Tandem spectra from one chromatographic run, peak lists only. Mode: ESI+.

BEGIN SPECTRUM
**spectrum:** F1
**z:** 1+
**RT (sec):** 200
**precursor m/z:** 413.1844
101.998|5 107.147|5 248.106|16 340.779|5 413.185|100
END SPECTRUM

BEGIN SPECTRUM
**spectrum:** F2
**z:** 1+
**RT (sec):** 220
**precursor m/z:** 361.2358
58.930|5 232.154|6 250.959|6 291.146|6 361.236|100
END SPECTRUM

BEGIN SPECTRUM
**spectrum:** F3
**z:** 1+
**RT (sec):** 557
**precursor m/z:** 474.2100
277.007|8 351.128|11 387.151|14 405.163|100 410.169|6
423.174|15 428.179|33 451.193|5
END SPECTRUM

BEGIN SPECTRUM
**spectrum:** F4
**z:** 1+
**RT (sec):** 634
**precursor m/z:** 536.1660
73.047|8 91.058|45 114.074|8 149.045|17 167.056|53
225.044|8 239.095|10 267.000|5 281.051|12 283.032|12
299.062|100 344.979|11 359.031|7 415.039|8
END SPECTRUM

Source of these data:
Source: Cyanobacteria
MS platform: Q Exactive
Preparation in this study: Crude extract and SPE fractions of cyanobacterium; C18 Kinetex 100 x 2.1 mm 1.6 um column; Q Exactive positive mode data-dependent MS2 with varying top-N; 5 uL injection.
Method: Q Exactive positive, data-dependent top 17
Data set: Cyanobacteria 2286 metabolomics on Q Exactive
